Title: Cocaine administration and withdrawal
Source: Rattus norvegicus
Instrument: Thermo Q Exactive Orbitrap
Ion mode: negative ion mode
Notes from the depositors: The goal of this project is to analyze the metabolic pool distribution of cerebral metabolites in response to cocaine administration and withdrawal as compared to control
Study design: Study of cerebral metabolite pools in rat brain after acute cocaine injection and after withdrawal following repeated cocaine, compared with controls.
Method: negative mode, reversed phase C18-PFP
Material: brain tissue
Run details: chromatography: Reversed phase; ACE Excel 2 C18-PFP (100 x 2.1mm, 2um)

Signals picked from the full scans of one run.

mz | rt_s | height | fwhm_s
903.6 | 365 | 1.6e4 | 4
397.1 | 365 | 1.5e4 | 4
435.1 | 365 | 9.1e3 | 2
835.6 | 365 | 8.9e3 | 4
664.1 | 365 | 8.2e3 | 3
476.6 | 365 | 8.1e3 | 1
555.6 | 365 | 7.3e3 | 4
937.8 | 365 | 6.4e3 | 2
721.5 | 365 | 5.7e3 | 8
329.3 | 365 | 3.9e4 | 3
947.4 | 365 | 2.3e4 | 12
762.6 | 365 | 1.7e4 | 8
533.5 | 365 | 1.4e4 | 4
606.9 | 365 | 1.2e4 | 9
712.8 | 365 | 1.1e4 | 3
171.1 | 365 | 1.0e4 | 7
343.3 | 365 | 8.4e3 | 4
829.7 | 365 | 8.1e3 | 3
611.4 | 365 | 7.3e3 | 6
984.3 | 365 | 6.9e3 | 12
788.1 | 365 | 5.9e3 | 3
858.3 | 365 | 5.7e3 | 10
944.4 | 366 | 2.3e4 | 6
929.3 | 366 | 1.9e4 | 7
351.4 | 366 | 1.7e4 | 9
990.0 | 366 | 1.6e4 | 4
774.6 | 366 | 1.2e4 | 8
713.6 | 366 | 1.0e4 | 7
793.3 | 366 | 8.8e3 | 3
686.9 | 366 | 8.6e3 | 6
850.9 | 366 | 7.3e3 | 9
755.8 | 366 | 7.0e3 | 3
849.6 | 366 | 6.4e3 | 3
999.6 | 366 | 5.7e3 | 5
946.4 | 366 | 1.6e4 | 5
668.3 | 366 | 1.1e4 | 6
682.6 | 366 | 1.0e4 | 10
473.4 | 366 | 9.2e3 | 6
819.4 | 366 | 8.5e3 | 5
393.5 | 366 | 8.3e3 | 4
839.4 | 366 | 8.2e3 | 6
724.6 | 366 | 8.1e3 | 9
827.4 | 366 | 7.8e3 | 3
268.3 | 366 | 6.5e3 | 3
642.9 | 366 | 6.1e3 | 3
710.5 | 366 | 6.0e3 | 3
354.6 | 366 | 5.8e3 | 3
697.5 | 366 | 5.7e3 | 7
991.8 | 367 | 2.5e4 | 7
890.6 | 367 | 1.6e4 | 4
952.3 | 367 | 1.5e4 | 3
267.3 | 367 | 1.5e4 | 3
391.4 | 367 | 1.0e4 | 5
798.5 | 367 | 9.5e3 | 2
941.3 | 367 | 8.3e3 | 9
733.6 | 367 | 7.1e3 | 11
898.5 | 367 | 6.8e3 | 3
794.8 | 367 | 6.4e3 | 8
639.3 | 367 | 6.3e3 | 5
865.5 | 367 | 6.1e3 | 3
896.5 | 367 | 1.3e4 | 3
914.9 | 367 | 1.2e4 | 2
475.5 | 367 | 1.2e4 | 2
799.6 | 367 | 1.0e4 | 3
822.3 | 367 | 1.0e4 | 5
842.4 | 367 | 1.0e4 | 3
984.8 | 367 | 8.7e3 | 5
608.5 | 367 | 8.5e3 | 6
969.7 | 367 | 7.6e3 | 4
848.5 | 367 | 7.5e3 | 10
869.4 | 367 | 6.7e3 | 4
566.7 | 367 | 6.3e3 | 2
933.4 | 367 | 6.3e3 | 5
678.4 | 367 | 6.2e3 | 8
995.5 | 367 | 5.9e3 | 3
951.1 | 368 | 1.1e4 | 4
860.5 | 368 | 1.1e4 | 2
741.7 | 368 | 8.4e3 | 6
746.6 | 368 | 6.0e3 | 4
657.4 | 368 | 2.3e4 | 2
685.1 | 368 | 1.1e4 | 6
993.6 | 368 | 1.1e4 | 10
667.5 | 368 | 8.3e3 | 3
961.2 | 368 | 7.9e3 | 3
683.5 | 368 | 7.4e3 | 5
772.4 | 368 | 7.4e3 | 3
766.6 | 368 | 5.9e3 | 3
880.3 | 368 | 5.8e3 | 3
874.6 | 369 | 3.8e4 | 5
935.9 | 369 | 2.2e4 | 4
637.0 | 369 | 2.1e4 | 4
988.6 | 369 | 1.7e4 | 5
958.2 | 369 | 1.4e4 | 4
415.1 | 369 | 1.1e4 | 9
763.5 | 369 | 9.0e3 | 5
845.5 | 369 | 7.7e3 | 6
745.6 | 369 | 6.3e3 | 4
962.8 | 369 | 6.1e3 | 4
655.3 | 369 | 1.6e4 | 9
630.8 | 369 | 1.4e4 | 3
698.7 | 369 | 1.4e4 | 2
297.2 | 369 | 1.4e4 | 3
740.6 | 369 | 1.2e4 | 7
824.6 | 369 | 1.1e4 | 3
840.0 | 369 | 9.9e3 | 6
976.1 | 369 | 9.6e3 | 3
934.9 | 369 | 9.5e3 | 1
625.4 | 369 | 9.5e3 | 3
854.7 | 369 | 9.0e3 | 3
205.1 | 369 | 9.0e3 | 4
857.6 | 369 | 8.9e3 | 4
362.4 | 369 | 7.4e3 | 2
776.5 | 369 | 7.2e3 | 9
932.3 | 369 | 7.2e3 | 4
959.7 | 369 | 7.1e3 | 3
734.9 | 369 | 7.1e3 | 3
669.2 | 369 | 7.0e3 | 6
893.5 | 369 | 6.5e3 | 6
730.7 | 369 | 5.9e3 | 5
900.1 | 369 | 5.7e3 | 10
750.4 | 369 | 5.7e3 | 4
798.1 | 369 | 2.7e4 | 6
930.4 | 369 | 2.2e4 | 4
726.5 | 369 | 1.4e4 | 4
465.5 | 369 | 1.3e4 | 3
809.7 | 369 | 1.3e4 | 2
299.4 | 369 | 1.1e4 | 2
161.1 | 369 | 1.0e4 | 3
882.1 | 369 | 1.0e4 | 5
598.6 | 369 | 1.0e4 | 3
838.3 | 369 | 9.8e3 | 5
826.4 | 369 | 8.7e3 | 8
322.3 | 369 | 8.6e3 | 7
846.3 | 369 | 8.5e3 | 5
994.2 | 369 | 8.1e3 | 4
804.1 | 369 | 7.7e3 | 7
971.9 | 369 | 7.3e3 | 5
866.3 | 369 | 6.8e3 | 8
666.8 | 369 | 6.2e3 | 5
937.0 | 370 | 1.7e4 | 4
583.8 | 370 | 1.4e4 | 3
805.4 | 370 | 1.2e4 | 3
849.4 | 370 | 9.3e3 | 2
977.9 | 370 | 8.7e3 | 4
933.8 | 370 | 6.1e3 | 5
852.2 | 370 | 6.0e3 | 4
994.6 | 370 | 5.7e3 | 5
877.3 | 370 | 2.4e4 | 11
584.2 | 370 | 1.5e4 | 3
823.8 | 370 | 8.9e3 | 7
423.6 | 370 | 8.7e3 | 1
820.4 | 370 | 8.4e3 | 4
711.3 | 370 | 7.7e3 | 4
811.7 | 370 | 7.2e3 | 7
957.5 | 370 | 7.2e3 | 3
796.8 | 370 | 5.8e3 | 5
353.4 | 370 | 5.7e3 | 4
821.4 | 371 | 1.2e4 | 3
422.6 | 371 | 1.1e4 | 4
922.7 | 371 | 1.1e4 | 6
620.6 | 371 | 9.5e3 | 2
654.5 | 371 | 9.3e3 | 4
729.7 | 371 | 8.1e3 | 6
534.6 | 371 | 7.9e3 | 8
667.8 | 371 | 7.5e3 | 2
995.5 | 371 | 6.7e3 | 3
378.5 | 371 | 6.5e3 | 4
775.5 | 371 | 6.4e3 | 8
305.3 | 371 | 3.7e4 | 2
868.2 | 371 | 1.4e4 | 9
842.8 | 371 | 1.4e4 | 4
965.1 | 371 | 1.3e4 | 8
379.0 | 371 | 1.3e4 | 2
792.6 | 371 | 1.2e4 | 4
928.5 | 371 | 1.1e4 | 9
779.4 | 371 | 7.8e3 | 4
913.6 | 371 | 7.4e3 | 3
617.5 | 371 | 7.3e3 | 4
621.1 | 371 | 6.0e3 | 4
705.7 | 371 | 6.0e3 | 2
843.8 | 372 | 1.5e4 | 7
923.5 | 372 | 1.3e4 | 4
959.9 | 372 | 1.2e4 | 10
686.0 | 372 | 1.0e4 | 3
974.3 | 372 | 1.0e4 | 4
972.5 | 372 | 9.4e3 | 1
696.6 | 372 | 7.9e3 | 6
978.8 | 372 | 7.6e3 | 7
828.3 | 372 | 6.2e3 | 5
744.5 | 372 | 5.8e3 | 5
662.7 | 372 | 2.5e4 | 9
915.3 | 372 | 1.7e4 | 5
898.0 | 372 | 1.4e4 | 5
938.3 | 372 | 1.2e4 | 4
882.0 | 372 | 1.2e4 | 4
943.8 | 372 | 1.2e4 | 7
947.1 | 372 | 8.1e3 | 3
942.5 | 372 | 6.2e3 | 4
738.6 | 373 | 1.6e4 | 5
728.6 | 373 | 1.4e4 | 9
919.4 | 373 | 1.4e4 | 6
987.2 | 373 | 8.5e3 | 10
952.3 | 373 | 7.8e3 | 1
921.4 | 373 | 6.4e3 | 5
806.6 | 373 | 5.9e3 | 6
671.3 | 373 | 5.7e3 | 4
810.3 | 373 | 2.3e4 | 5
905.3 | 373 | 2.1e4 | 9
441.4 | 373 | 2.1e4 | 2
958.9 | 373 | 2.0e4 | 9
792.2 | 373 | 1.8e4 | 6
929.1 | 373 | 1.4e4 | 3
957.8 | 373 | 1.2e4 | 7
806.1 | 373 | 1.1e4 | 6
611.0 | 373 | 7.4e3 | 5
909.7 | 373 | 6.1e3 | 6
932.9 | 373 | 5.8e3 | 6
687.6 | 373 | 3.6e4 | 6
904.3 | 373 | 2.0e4 | 11
923.2 | 373 | 1.7e4 | 5
981.8 | 373 | 1.7e4 | 7
684.7 | 373 | 1.5e4 | 6
842.3 | 373 | 1.3e4 | 5
843.4 | 373 | 1.3e4 | 3
912.1 | 373 | 1.3e4 | 7
859.6 | 373 | 1.2e4 | 10
824.2 | 373 | 8.8e3 | 4
392.6 | 373 | 8.7e3 | 8
777.6 | 373 | 8.4e3 | 3
638.1 | 373 | 7.1e3 | 4
996.1 | 373 | 6.2e3 | 6
632.2 | 373 | 6.1e3 | 5
754.5 | 373 | 5.7e3 | 7
901.3 | 374 | 3.2e4 | 10
699.2 | 374 | 1.3e4 | 4
425.4 | 374 | 1.2e4 | 3
898.4 | 374 | 1.2e4 | 7
822.0 | 374 | 1.2e4 | 3
778.5 | 374 | 1.1e4 | 7
911.1 | 374 | 9.0e3 | 3
820.9 | 374 | 8.5e3 | 3
846.6 | 374 | 8.3e3 | 6
869.0 | 374 | 7.8e3 | 6
847.4 | 374 | 7.6e3 | 4
879.3 | 374 | 7.1e3 | 3
694.5 | 374 | 6.7e3 | 3
845.1 | 374 | 6.6e3 | 5
878.4 | 374 | 6.5e3 | 4
818.7 | 374 | 6.4e3 | 5
849.8 | 374 | 6.3e3 | 3
837.5 | 374 | 6.2e3 | 6
949.8 | 374 | 5.9e3 | 5
709.4 | 374 | 5.7e3 | 4
800.1 | 374 | 3.7e4 | 8
896.9 | 374 | 2.3e4 | 5
945.3 | 374 | 1.8e4 | 4
636.6 | 374 | 1.5e4 | 4
809.0 | 374 | 1.4e4 | 6
940.8 | 374 | 1.2e4 | 4
989.9 | 374 | 1.1e4 | 7
930.1 | 374 | 1.1e4 | 3
912.6 | 374 | 9.8e3 | 10
672.9 | 374 | 9.1e3 | 5
920.7 | 374 | 9.0e3 | 4
961.0 | 374 | 8.9e3 | 4
953.8 | 374 | 8.8e3 | 3
416.2 | 374 | 7.5e3 | 2
936.2 | 374 | 7.4e3 | 7
399.3 | 374 | 7.2e3 | 5
830.3 | 374 | 6.5e3 | 12
977.0 | 374 | 5.9e3 | 2
816.0 | 374 | 5.6e3 | 5
989.1 | 375 | 2.4e4 | 3
980.9 | 375 | 2.3e4 | 4
882.7 | 375 | 2.2e4 | 4
398.6 | 375 | 1.4e4 | 2
915.7 | 375 | 1.3e4 | 3
982.2 | 375 | 1.2e4 | 6
838.1 | 375 | 7.1e3 | 3
747.2 | 375 | 6.9e3 | 6
993.1 | 375 | 6.7e3 | 3
794.3 | 375 | 5.7e3 | 7
185.0 | 375 | 1.7e4 | 8
988.1 | 375 | 1.6e4 | 5
354.9 | 375 | 1.3e4 | 3
973.2 | 375 | 1.1e4 | 4
372.8 | 375 | 8.1e3 | 9
979.6 | 375 | 8.0e3 | 3
685.7 | 375 | 6.6e3 | 4
771.3 | 375 | 5.9e3 | 2
115.0 | 376 | 1.4e4 | 9
286.7 | 376 | 1.3e4 | 5
802.1 | 376 | 1.2e4 | 2
759.0 | 376 | 1.1e4 | 1
809.9 | 376 | 9.6e3 | 1
707.3 | 376 | 8.6e3 | 4
996.8 | 376 | 7.0e3 | 3
835.0 | 376 | 6.1e3 | 3
506.9 | 376 | 1.8e4 | 4
370.7 | 376 | 1.7e4 | 4
612.8 | 376 | 1.4e4 | 3
228.9 | 376 | 1.4e4 | 7
264.7 | 376 | 1.1e4 | 5
348.8 | 376 | 9.1e3 | 4
754.9 | 376 | 7.3e3 | 3
745.6 | 376 | 7.0e3 | 4
696.0 | 376 | 6.7e3 | 3
498.6 | 376 | 6.5e3 | 6
707.9 | 376 | 6.0e3 | 4
454.0 | 376 | 5.9e3 | 2
484.6 | 377 | 2.8e4 | 4
334.8 | 377 | 2.4e4 | 5
272.8 | 377 | 2.4e4 | 5
250.7 | 377 | 2.1e4 | 7
101.0 | 377 | 1.3e4 | 10
189.0 | 377 | 1.2e4 | 7
454.6 | 377 | 9.4e3 | 4
206.7 | 377 | 9.2e3 | 6
590.6 | 377 | 9.0e3 | 4
389.8 | 377 | 7.9e3 | 3
439.9 | 377 | 7.7e3 | 2
295.0 | 377 | 6.5e3 | 5
367.9 | 377 | 6.4e3 | 3
418.9 | 377 | 5.9e3 | 5
356.7 | 377 | 3.1e4 | 5
440.6 | 377 | 2.4e4 | 5
484.7 | 377 | 2.4e4 | 5
824.7 | 377 | 1.3e4 | 4
167.0 | 377 | 1.2e4 | 7
431.7 | 377 | 7.8e3 | 2
417.1 | 377 | 7.2e3 | 4
144.9 | 378 | 1.3e4 | 7
925.1 | 378 | 7.8e3 | 2
436.9 | 378 | 7.0e3 | 5
367.6 | 378 | 6.7e3 | 3
378.8 | 378 | 1.0e4 | 7
356.0 | 378 | 6.0e3 | 5
334.1 | 379 | 6.9e3 | 5
266.9 | 381 | 5.8e3 | 6
201.0 | 382 | 5.7e3 | 6
